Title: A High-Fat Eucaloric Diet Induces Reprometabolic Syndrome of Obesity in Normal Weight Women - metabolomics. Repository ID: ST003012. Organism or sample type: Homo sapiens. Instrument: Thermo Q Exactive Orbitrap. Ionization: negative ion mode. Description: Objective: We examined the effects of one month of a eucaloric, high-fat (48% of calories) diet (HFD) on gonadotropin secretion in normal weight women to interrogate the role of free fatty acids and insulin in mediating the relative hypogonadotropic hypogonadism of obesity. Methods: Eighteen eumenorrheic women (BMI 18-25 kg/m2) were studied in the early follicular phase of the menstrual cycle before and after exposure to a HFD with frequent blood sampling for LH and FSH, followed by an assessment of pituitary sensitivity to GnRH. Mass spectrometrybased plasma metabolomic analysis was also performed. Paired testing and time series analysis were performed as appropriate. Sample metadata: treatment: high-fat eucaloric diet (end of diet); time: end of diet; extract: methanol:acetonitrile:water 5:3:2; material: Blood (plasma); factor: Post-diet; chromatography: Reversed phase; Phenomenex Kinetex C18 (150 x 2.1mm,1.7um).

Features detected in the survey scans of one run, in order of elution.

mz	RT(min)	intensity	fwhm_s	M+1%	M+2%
969.131	0.50	1.2e5	2	-	-
254.994	0.50	1.2e5	3	-	-
183.993	0.50	1.1e5	2	-	-
125.986	0.50	8.0e4	2	-	-
299.020	0.51	3.4e5	2	-	-
659.570	0.51	2.7e5	2	-	-
82.258	0.51	2.7e5	2	-	-
271.025	0.51	2.3e5	2	-	-
169.977	0.51	2.2e5	3	-	-
283.025	0.51	2.1e5	2	-	-
361.020	0.51	1.9e5	2	-	-
337.021	0.51	1.8e5	3	-	-
824.088	0.51	1.7e5	2	-	-
675.037	0.51	1.6e5	4	-	-
256.001	0.51	1.6e5	2	-	-
73.231	0.51	1.6e5	2	-	-
332.028	0.51	1.5e5	3	-	-
211.987	0.51	1.4e5	2	-	-
345.026	0.51	1.4e5	2	-	-
228.990	0.51	1.2e5	2	-	-
263.010	0.51	1.1e5	4	-	-
316.993	0.51	1.1e5	2	-	-
305.063	0.51	1.1e5	2	-	-
833.074	0.51	1.1e5	2	-	-
269.010	0.51	9.9e4	3	-	-
75.228	0.51	9.5e4	3	-	-
178.942	0.51	8.8e4	2	-	-
714.989	0.51	7.7e4	4	-	-
304.009	0.51	6.1e4	3	-	-
643.090	0.51	3.8e5	3	-	-
272.065	0.51	3.8e5	2	-	-
583.175	0.51	3.7e5	2	-	-
202.095	0.51	3.5e5	2	-	-
354.994	0.51	3.5e5	4	27	80
951.159	0.51	3.3e5	2	-	-
157.024	0.51	3.0e5	1	-	-
160.024	0.51	2.9e5	4	-	-
352.015	0.51	2.9e5	2	-	-
98.963	0.51	2.8e5	1	-	-
273.073	0.51	2.8e5	2	-	-
158.045	0.51	2.7e5	3	-	-
164.927	0.51	2.7e5	2	-	-
757.040	0.51	2.7e5	3	-	-
330.095	0.51	2.6e5	3	-	-
231.062	0.51	2.5e5	5	-	-
446.966	0.51	2.4e5	2	-	-
88.039	0.51	2.3e5	4	-	-
212.959	0.51	2.2e5	2	-	-
254.982	0.51	1.9e5	2	-	-
130.032	0.51	1.8e5	3	-	-
173.056	0.51	1.8e5	4	-	-
663.062	0.51	1.8e5	3	-	-
719.092	0.51	1.8e5	2	-	-
216.070	0.51	1.7e5	3	-	-
775.014	0.51	1.5e5	3	-	-
259.019	0.51	1.2e5	4	-	-
166.505	0.51	1.2e5	2	-	-
171.077	0.51	1.2e5	2	-	-
140.002	0.51	1.2e5	3	-	-
340.014	0.51	1.1e5	3	-	-
133.032	0.51	1.1e5	6	-	-
97.967	0.51	1.1e5	2	-	-
177.992	0.51	1.1e5	4	-	-
73.230	0.51	1.0e5	2	-	-
176.992	0.51	1.0e5	2	-	-
298.012	0.51	1.0e5	3	-	-
387.036	0.51	1.0e5	2	-	-
913.212	0.51	9.0e4	2	-	-
843.058	0.51	8.9e4	3	-	-
240.043	0.51	8.8e4	2	-	-
264.952	0.52	2.4e5	2	-	-
486.061	0.52	2.1e5	2	-	-
101.047	0.52	1.9e5	3	-	-
405.029	0.52	1.7e5	2	-	-
97.958	0.52	1.4e5	2	-	-
311.021	0.52	1.3e5	3	-	-
88.038	0.52	7.7e4	3	-	-
462.068	0.52	5.1e4	2	-	-
365.993	0.52	2.3e5	2	40	-
217.083	0.52	7.6e4	5	-	-
426.023	0.53	1.8e5	3	-	-
112.003	0.53	6.0e4	4	-	-
247.094	0.53	3.8e5	3	-	-
89.968	0.53	3.7e5	1	-	-
117.018	0.53	3.6e5	3	-	-
154.898	0.53	3.1e5	3	-	-
206.860	0.53	2.4e5	2	-	-
391.009	0.53	2.4e5	3	-	-
129.029	0.53	2.2e5	5	-	-
420.928	0.53	1.9e5	3	-	-
168.835	0.53	1.8e5	4	-	-
404.951	0.53	1.7e5	2	-	-
172.829	0.53	1.7e5	3	-	-
422.923	0.53	1.6e5	3	-	-
132.936	0.53	1.6e5	3	-	-
351.977	0.53	1.5e5	4	-	-
710.010	0.53	1.3e5	2	-	-
150.860	0.53	8.5e4	2	-	-
190.035	0.53	8.1e4	2	-	-
256.991	0.53	6.9e4	2	-	-
